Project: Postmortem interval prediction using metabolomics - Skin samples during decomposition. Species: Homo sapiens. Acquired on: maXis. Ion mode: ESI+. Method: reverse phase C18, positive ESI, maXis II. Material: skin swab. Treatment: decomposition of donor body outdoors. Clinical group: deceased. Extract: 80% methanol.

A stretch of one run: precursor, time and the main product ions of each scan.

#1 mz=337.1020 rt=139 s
{"productMz": [102.983, 169.075, 184.123, 210.105, 224.164, 236.047, 313.193, 317.146, 318.193, 335.150, 335.246, 337.100], "y": [6, 6, 6, 4, 8, 5, 7, 2, 2, 3, 5, 100]}

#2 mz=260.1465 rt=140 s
{"productMz": [146.046, 177.082, 200.154, 214.154, 225.112, 241.104, 242.800, 260.145], "y": [28, 12, 12, 36, 13, 17, 5, 100]}

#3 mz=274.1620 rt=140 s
{"productMz": [88.039, 160.055, 169.068, 171.104, 210.142, 228.153, 240.128, 244.159, 258.158, 274.158], "y": [18, 5, 11, 11, 7, 32, 15, 8, 4, 100]}

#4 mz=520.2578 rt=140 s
{"productMz": [146.095, 147.096, 153.097, 179.100, 204.078, 206.082, 206.099, 206.141, 206.184, 223.019, 227.041, 247.940, 251.131, 293.063, 327.007, 365.135, 371.084, 393.030, 425.176, 447.048, 486.160, 501.215, 503.105, 509.995], "y": [15, 9, 10, 15, 12, 13, 10, 100, 13, 4, 6, 13, 8, 10, 9, 9, 16, 13, 13, 6, 15, 8, 9, 6]}

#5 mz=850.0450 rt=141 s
{"productMz": [262.926, 319.914, 337.940, 347.977, 356.949, 359.945, 370.128, 391.889, 440.838, 441.979, 449.972, 451.934, 469.021, 543.956, 544.964, 563.975, 566.949, 567.019, 572.007, 635.942, 655.938, 675.975, 676.979, 695.970, 807.710, 807.824, 807.861, 807.918, 807.982, 808.002, 808.922, 808.993, 809.059, 829.089, 832.197, 841.342], "y": [15, 22, 6, 9, 11, 11, 16, 8, 7, 14, 6, 18, 12, 19, 11, 13, 10, 11, 14, 10, 10, 37, 14, 20, 16, 14, 7, 16, 86, 100, 16, 33, 13, 5, 8, 18]}

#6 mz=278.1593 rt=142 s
{"productMz": [114.127, 118.053, 140.095, 154.137, 177.133, 189.115, 201.076, 202.067, 218.158, 243.135, 256.867, 260.142, 261.191], "y": [48, 100, 39, 38, 48, 48, 30, 45, 28, 37, 39, 48, 16]}

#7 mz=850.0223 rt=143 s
{"productMz": [185.942, 216.960, 248.913, 254.982, 278.150, 288.001, 319.929, 320.898, 328.948, 342.917, 400.019, 404.927, 431.142, 451.891, 452.927, 465.185, 500.955, 503.926, 524.000, 535.174, 563.898, 563.950, 565.930, 566.904, 655.933, 656.992, 675.922, 675.997, 676.035, 676.962, 696.982, 807.663, 807.833, 807.996, 808.918, 809.002], "y": [6, 8, 10, 7, 8, 12, 6, 6, 11, 5, 9, 6, 16, 9, 10, 7, 6, 7, 9, 20, 6, 9, 8, 8, 5, 6, 12, 11, 6, 8, 7, 10, 11, 100, 11, 17]}

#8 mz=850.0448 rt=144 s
{"productMz": [227.912, 243.048, 270.102, 272.074, 278.162, 297.932, 298.869, 299.924, 317.939, 339.906, 349.961, 356.169, 359.033, 371.997, 375.180, 437.145, 439.494, 451.941, 503.910, 524.948, 541.957, 563.855, 563.921, 655.978, 675.951, 675.998, 689.232, 695.885, 703.163, 788.297, 807.834, 807.927, 808.006, 808.949, 808.998, 850.055], "y": [14, 20, 9, 14, 9, 12, 9, 10, 12, 15, 10, 9, 16, 9, 12, 9, 9, 8, 10, 8, 9, 7, 9, 18, 8, 20, 9, 9, 10, 8, 10, 39, 100, 12, 15, 25]}

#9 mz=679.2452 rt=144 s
{"productMz": [197.029, 197.061, 231.067, 246.094, 259.042, 301.084, 335.166, 336.187, 336.960, 337.028, 337.104, 338.097, 339.131, 365.068, 365.138, 366.027, 366.146, 366.799, 367.070, 367.097, 369.171, 370.190, 377.043, 399.122, 427.107, 431.142, 468.014, 494.102, 523.706], "y": [10, 4, 8, 7, 8, 12, 9, 10, 7, 8, 74, 15, 8, 7, 100, 7, 26, 4, 6, 8, 9, 3, 4, 7, 11, 11, 7, 9, 9]}

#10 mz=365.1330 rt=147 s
{"productMz": [135.078, 190.084, 207.102, 211.103, 228.077, 231.119, 247.083, 272.038, 305.007, 311.142, 313.757, 365.131], "y": [17, 13, 3, 7, 12, 9, 15, 10, 8, 12, 5, 100]}

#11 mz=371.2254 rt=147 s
{"productMz": [107.051, 133.078, 173.129, 175.084, 175.098, 177.119, 213.112, 221.123, 251.081, 266.169, 288.060, 295.205, 328.196, 339.172], "y": [18, 87, 28, 32, 35, 100, 20, 27, 19, 17, 23, 30, 32, 37]}

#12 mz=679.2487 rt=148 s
{"productMz": [127.840, 164.075, 233.084, 260.056, 337.029, 337.103, 337.193, 338.114, 343.317, 360.882, 364.123, 365.013, 365.058, 365.139, 366.132, 367.146, 371.075, 380.207, 445.104, 485.035, 490.176, 491.177, 566.773, 616.203], "y": [1, 6, 5, 4, 3, 24, 6, 14, 2, 4, 6, 6, 8, 100, 34, 7, 5, 4, 8, 3, 3, 7, 2, 2]}

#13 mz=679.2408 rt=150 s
{"productMz": [123.002, 175.992, 230.036, 241.047, 243.109, 285.127, 304.155, 313.200, 337.100, 337.226, 338.067, 338.094, 339.114, 341.149, 353.102, 363.065, 364.870, 365.057, 365.130, 365.206, 366.055, 366.137, 368.147, 369.871, 374.181, 427.119, 446.265, 511.163, 589.223, 600.153, 676.181], "y": [13, 7, 6, 6, 6, 9, 7, 7, 38, 3, 5, 14, 4, 2, 3, 5, 4, 9, 100, 5, 5, 15, 3, 3, 3, 8, 7, 4, 4, 5, 4]}

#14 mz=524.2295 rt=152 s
{"productMz": [192.100, 210.071, 210.112, 210.163, 261.065, 291.077, 291.110, 303.089, 321.126, 335.087, 337.062, 337.101, 337.170, 338.068, 338.106, 340.130, 345.084, 351.218, 358.078, 365.007, 365.120, 365.149, 408.141, 455.943, 482.295], "y": [8, 12, 36, 8, 12, 13, 16, 24, 7, 12, 13, 100, 9, 13, 24, 10, 18, 16, 11, 9, 15, 11, 10, 10, 8]}

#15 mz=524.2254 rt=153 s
{"productMz": [179.080, 210.121, 211.060, 217.113, 229.069, 239.111, 262.072, 273.119, 286.121, 303.128, 311.161, 320.904, 331.049, 337.104, 338.107, 339.187, 375.169, 390.076, 522.299], "y": [6, 6, 9, 8, 8, 11, 9, 7, 9, 9, 8, 9, 6, 100, 17, 4, 4, 6, 6]}

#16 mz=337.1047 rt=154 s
{"productMz": [239.124, 248.100, 249.108, 301.183, 333.243], "y": [49, 80, 84, 100, 56]}

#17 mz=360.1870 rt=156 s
{"productMz": [157.058, 163.057, 163.077, 172.060, 173.985, 174.071, 200.149, 229.159, 231.182, 242.137, 243.164, 252.193, 263.130, 263.168, 316.331, 339.234, 340.214, 341.212, 343.232], "y": [12, 15, 100, 15, 4, 33, 27, 19, 15, 15, 14, 13, 16, 19, 4, 24, 6, 22, 14]}

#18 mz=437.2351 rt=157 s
{"productMz": [204.124, 215.148, 233.023, 233.052, 233.079, 265.148, 274.159, 288.204, 318.179, 354.205, 390.173, 392.141, 396.183, 421.347], "y": [72, 77, 99, 64, 100, 57, 67, 78, 71, 35, 49, 70, 38, 33]}

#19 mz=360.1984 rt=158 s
{"productMz": [111.055, 128.070, 129.073, 131.094, 142.072, 155.113, 156.065, 157.068, 163.074, 164.080, 169.060, 174.047, 174.078, 186.109, 229.115, 230.180, 246.090, 263.169, 264.163, 275.029, 294.148, 302.196, 314.200, 340.184, 341.208, 343.187, 344.090, 358.101, 358.135, 358.196], "y": [14, 12, 14, 8, 12, 6, 23, 12, 100, 10, 13, 9, 17, 16, 9, 11, 12, 13, 9, 7, 10, 12, 19, 7, 11, 7, 9, 7, 8, 10]}

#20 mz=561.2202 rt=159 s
{"productMz": [189.039, 195.031, 210.998, 213.039, 214.036, 215.052, 230.966, 230.998, 231.019, 231.055, 232.058, 238.101, 247.113, 249.017, 249.066, 250.075, 263.079, 267.066, 308.066, 356.320, 368.141, 383.103, 386.874, 386.929, 387.013, 387.044, 387.132, 388.045, 388.088, 388.140, 389.129, 405.150, 406.156, 461.170, 527.119, 559.259], "y": [2, 3, 1, 9, 2, 1, 2, 2, 3, 18, 3, 1, 3, 3, 23, 4, 2, 1, 2, 2, 2, 2, 3, 2, 3, 6, 100, 2, 2, 19, 7, 4, 3, 2, 2, 2]}

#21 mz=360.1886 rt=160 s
{"productMz": [105.014, 105.034, 163.073, 164.068, 177.123, 187.104, 211.104, 241.095, 261.104, 267.120, 268.198, 281.124, 284.180, 286.128, 299.181, 314.183, 316.146, 323.229, 324.194, 341.198, 342.189, 344.209, 344.252, 358.175, 358.233, 360.185], "y": [25, 43, 100, 17, 22, 31, 12, 16, 13, 30, 7, 24, 15, 23, 13, 12, 30, 11, 15, 16, 15, 17, 13, 15, 12, 5]}

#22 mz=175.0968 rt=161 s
{"productMz": [83.087, 121.063, 129.079, 132.097, 139.120, 141.092, 156.088, 156.110, 157.069, 157.089, 157.110, 175.094], "y": [15, 8, 11, 14, 15, 15, 28, 22, 15, 25, 15, 100]}

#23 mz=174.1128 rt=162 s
{"productMz": [156.098, 174.109], "y": [12, 100]}

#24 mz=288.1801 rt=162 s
{"productMz": [128.072, 129.054, 138.102, 174.052, 174.079, 174.119, 180.102, 184.134, 184.176, 187.090, 198.158, 211.021, 226.166, 229.095, 231.124, 254.128, 266.084, 269.181, 272.116, 272.146, 288.176], "y": [40, 13, 18, 30, 69, 14, 9, 11, 9, 7, 11, 10, 11, 10, 13, 21, 11, 12, 7, 11, 100]}

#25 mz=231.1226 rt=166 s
{"productMz": [107.085, 114.095, 171.021, 178.980, 184.158, 185.121, 213.126, 214.193, 217.074], "y": [76, 58, 53, 99, 47, 100, 84, 58, 56]}

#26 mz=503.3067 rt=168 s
{"productMz": [89.062, 91.070, 124.106, 133.083, 164.066, 177.102, 177.126, 181.122, 199.067, 210.075, 215.014, 221.130, 237.106, 239.155, 247.156, 253.108, 265.166, 270.133, 275.085, 283.129, 283.167, 284.975, 285.135, 309.178, 327.175, 330.169, 347.074, 353.206, 387.288, 415.255, 441.268, 482.042, 489.308, 501.221, 501.274, 503.314], "y": [51, 23, 20, 46, 27, 35, 31, 27, 25, 17, 23, 24, 33, 25, 22, 31, 31, 26, 36, 25, 37, 18, 23, 17, 18, 23, 21, 34, 23, 24, 19, 21, 23, 34, 23, 100]}

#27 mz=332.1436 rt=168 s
{"productMz": [99.115, 105.031, 124.079, 129.074, 133.090, 149.036, 149.062, 150.075, 151.056, 151.078, 151.099, 164.813, 165.087, 171.084, 199.188, 212.091, 215.137, 222.104, 227.089, 245.079, 251.076, 269.183, 270.081, 273.171, 302.137, 315.190], "y": [22, 23, 35, 27, 13, 34, 100, 6, 10, 18, 42, 21, 15, 14, 14, 22, 28, 11, 18, 48, 26, 13, 20, 10, 14, 10]}

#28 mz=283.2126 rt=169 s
{"productMz": [95.090, 97.028, 105.032, 112.090, 129.085, 167.135, 168.072, 172.132, 173.135, 177.164, 189.053, 191.103, 196.096, 213.030, 219.137, 227.200, 233.067, 234.165, 237.166, 247.144, 247.233, 247.251, 265.146, 265.233, 265.261, 266.204, 267.053, 267.164, 283.211], "y": [7, 7, 7, 56, 7, 9, 7, 6, 7, 6, 5, 8, 6, 8, 7, 9, 2, 7, 8, 6, 6, 8, 7, 3, 6, 4, 9, 10, 100]}

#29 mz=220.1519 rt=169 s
{"productMz": [95.004, 109.085, 132.035, 132.059, 146.107, 151.110, 189.123, 204.095, 220.153], "y": [16, 16, 21, 16, 17, 16, 19, 9, 100]}

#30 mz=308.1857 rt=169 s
{"productMz": [85.064, 167.147, 172.085, 177.098, 177.160, 179.035, 202.090, 206.115, 215.091, 246.111, 252.174, 263.133, 287.170, 289.994, 290.154, 290.177, 291.188, 306.140, 306.204, 308.182], "y": [7, 7, 6, 4, 8, 6, 8, 10, 6, 9, 5, 8, 7, 4, 11, 18, 5, 3, 7, 100]}

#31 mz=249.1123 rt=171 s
{"productMz": [157.061, 159.074, 161.058, 161.102, 171.078, 173.100, 177.053, 177.134, 178.140, 185.071, 189.086, 189.132, 198.043, 198.153, 203.022, 204.086, 214.114, 231.157], "y": [87, 75, 84, 100, 66, 85, 54, 96, 79, 54, 74, 65, 98, 74, 46, 71, 84, 81]}

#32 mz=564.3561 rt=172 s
{"productMz": [102.054, 131.078, 133.082, 137.063, 158.082, 177.103, 179.126, 198.098, 203.122, 213.085, 222.151, 230.073, 237.139, 238.118, 251.120, 251.162, 261.101, 277.074, 283.193, 299.081, 301.064, 307.096, 315.082, 323.125, 337.077, 337.104, 338.071, 338.104, 365.129, 401.100, 503.268, 547.236, 547.326, 548.187, 548.357, 564.351], "y": [15, 12, 11, 12, 13, 30, 10, 17, 10, 11, 12, 11, 14, 18, 29, 13, 12, 11, 10, 12, 15, 14, 10, 10, 12, 26, 14, 26, 17, 10, 10, 13, 65, 12, 11, 100]}

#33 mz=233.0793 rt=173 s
{"productMz": [207.076, 214.135, 214.173, 216.193, 220.173, 233.082], "y": [11, 10, 12, 19, 10, 100]}

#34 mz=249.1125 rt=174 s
{"productMz": [105.073, 123.051, 129.067, 159.080, 175.081, 216.032, 249.116], "y": [26, 15, 9, 9, 12, 20, 100]}

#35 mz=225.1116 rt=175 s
{"productMz": [135.054, 149.117, 164.130, 179.106, 207.034, 207.096, 208.142, 209.146, 209.166, 225.109], "y": [13, 13, 19, 25, 4, 15, 12, 5, 7, 100]}

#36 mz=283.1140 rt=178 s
{"productMz": [94.028, 105.036, 112.087, 154.092, 165.021, 181.116, 182.168, 183.094, 184.119, 195.067, 209.128, 210.194, 217.174, 238.094, 239.135, 253.135, 265.217, 265.263, 266.248, 271.181, 281.088, 281.189, 283.114], "y": [7, 16, 5, 13, 7, 8, 5, 9, 5, 15, 14, 9, 12, 10, 7, 18, 11, 9, 9, 11, 4, 11, 100]}

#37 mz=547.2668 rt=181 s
{"productMz": [125.055, 133.974, 172.087, 178.986, 207.043, 211.072, 233.072, 247.980, 256.182, 268.051, 285.132, 286.091, 286.125, 287.120, 291.072, 295.075, 297.080, 298.056, 306.168, 335.106, 337.053, 337.104, 338.107, 339.216, 352.192, 354.121, 408.174, 417.166, 443.134, 477.128, 495.175, 512.164, 527.302, 528.340, 531.185, 544.127], "y": [5, 6, 7, 7, 8, 7, 24, 13, 6, 7, 83, 6, 12, 9, 6, 5, 7, 5, 6, 6, 11, 100, 20, 13, 5, 9, 6, 7, 8, 7, 7, 9, 7, 6, 7, 8]}

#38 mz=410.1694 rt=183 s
{"productMz": [85.068, 95.054, 122.047, 132.038, 135.118, 163.077, 169.079, 171.056, 178.116, 189.014, 196.063, 198.154, 199.087, 209.090, 211.068, 213.102, 221.143, 222.153, 227.082, 227.143, 245.091, 247.052, 255.105, 277.140, 285.126, 318.711, 328.020, 333.182, 339.227, 350.138, 358.235, 392.121, 393.235, 407.340, 408.215, 410.171], "y": [33, 22, 26, 24, 26, 31, 37, 21, 34, 20, 18, 31, 25, 19, 24, 19, 20, 21, 20, 21, 100, 25, 19, 21, 19, 20, 19, 22, 20, 21, 25, 19, 33, 21, 23, 36]}

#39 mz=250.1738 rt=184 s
{"productMz": [93.073, 95.090, 114.065, 121.064, 122.037, 130.129, 139.111, 150.114, 151.108, 155.109, 157.123, 161.083, 177.103, 185.025, 188.078, 190.145, 191.110, 197.097, 215.128, 216.125, 219.154, 220.092, 231.018, 231.099, 231.145, 234.163], "y": [27, 78, 34, 100, 32, 30, 26, 36, 34, 30, 71, 28, 41, 26, 28, 8, 33, 34, 70, 60, 16, 28, 35, 12, 43, 22]}

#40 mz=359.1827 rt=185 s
{"productMz": [105.037, 113.100, 121.059, 123.122, 163.025, 163.077, 166.124, 172.053, 172.127, 177.132, 183.087, 186.053, 189.114, 211.091, 211.132, 218.113, 219.116, 237.104, 238.145, 247.133, 251.193, 267.053, 269.126, 270.194, 276.158, 278.222, 289.175, 302.305, 310.170, 321.201, 325.210, 327.115, 340.208, 341.210, 342.153, 357.250], "y": [12, 11, 18, 21, 16, 100, 13, 14, 10, 9, 10, 11, 21, 13, 11, 9, 10, 11, 12, 13, 10, 11, 9, 9, 15, 12, 17, 9, 14, 10, 21, 9, 13, 14, 10, 13]}
